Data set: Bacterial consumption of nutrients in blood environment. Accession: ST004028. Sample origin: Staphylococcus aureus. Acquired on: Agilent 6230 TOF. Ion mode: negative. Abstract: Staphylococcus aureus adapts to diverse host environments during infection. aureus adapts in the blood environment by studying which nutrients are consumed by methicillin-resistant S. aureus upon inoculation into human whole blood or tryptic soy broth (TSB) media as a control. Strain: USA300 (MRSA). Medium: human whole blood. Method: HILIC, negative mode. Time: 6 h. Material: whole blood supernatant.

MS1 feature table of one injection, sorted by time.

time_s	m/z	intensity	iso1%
230	242.048	2.0e4	-
230	242.089	1.1e4	-
230	379.151	7.9e3	-
230	163.964	6.0e3	-
231	219.958	3.2e4	-
231	321.914	1.4e4	-
231	626.546	1.3e4	-
231	162.968	9.1e3	-
231	239.037	7.9e3	-
232	264.937	1.2e4	-
232	570.134	1.2e4	-
232	296.976	6.9e3	-
233	291.913	9.8e3	-
233	224.044	8.8e3	-
233	218.960	8.5e3	-
233	239.032	7.3e3	-
233	309.990	6.9e3	-
233	175.043	6.3e3	-
233	277.908	6.2e3	-
234	216.924	2.8e4	-
234	301.925	2.0e4	-
234	296.893	1.6e4	-
234	92.927	1.5e4	-
234	303.921	1.5e4	-
234	295.899	1.0e4	-
234	320.916	8.6e3	-
234	404.105	8.2e3	-
235	201.039	6.8e3	-
235	223.899	6.3e3	-
235	117.927	6.3e3	-
236	241.940	2.5e4	-
236	840.531	2.2e4	59
236	372.901	1.7e4	-
236	238.926	1.5e4	-
236	133.940	1.4e4	-
236	224.509	6.8e3	-
237	842.541	2.2e4	-
237	256.923	1.3e4	-
237	288.938	1.3e4	-
237	902.524	1.2e4	61
237	240.937	9.6e3	-
237	215.919	9.5e3	-
237	525.229	9.1e3	-
237	336.912	8.9e3	-
237	365.155	6.4e3	-
237	908.516	6.0e3	-
238	317.921	2.6e4	-
238	293.911	1.6e4	-
238	197.993	1.0e4	-
238	417.082	9.7e3	-
238	267.117	9.4e3	-
238	195.933	8.7e3	-
238	236.917	8.5e3	-
238	254.941	6.5e3	-
238	451.129	6.1e3	-
239	258.915	1.4e4	-
239	222.942	1.2e4	-
239	378.917	1.1e4	-
239	369.114	8.7e3	-
239	366.161	8.0e3	-
240	391.184	1.4e4	-
240	204.976	1.1e4	-
240	336.921	1.0e4	-
240	351.060	7.2e3	-
240	1023.479	6.6e3	-
240	383.135	6.3e3	-
240	257.040	6.2e3	-
240	318.916	5.9e3	-
241	255.030	2.7e4	-
241	328.186	2.4e4	-
241	230.007	1.7e4	-
241	160.841	1.7e4	-
241	162.838	1.6e4	-
241	223.949	1.5e4	-
241	824.544	1.5e4	50
241	160.966	1.2e4	-
241	242.091	9.7e3	-
241	814.516	9.7e3	57
241	236.091	8.2e3	-
241	390.212	7.1e3	-
242	382.089	1.0e4	-
242	291.922	9.7e3	-
242	900.500	6.6e3	-
242	204.033	6.5e3	-
243	364.163	2.2e4	-
243	278.902	1.2e4	-
244	843.547	2.0e4	74
244	876.503	1.1e4	-
244	366.159	9.5e3	-
244	946.517	8.9e3	54
244	904.541	7.5e3	-
245	878.533	2.7e4	52
245	884.518	1.9e4	-
245	198.924	1.3e4	-
245	936.494	1.2e4	47
245	874.493	1.1e4	49
245	252.017	9.0e3	-
245	976.506	7.1e3	62
246	952.505	9.6e3	-
246	368.914	7.0e3	-
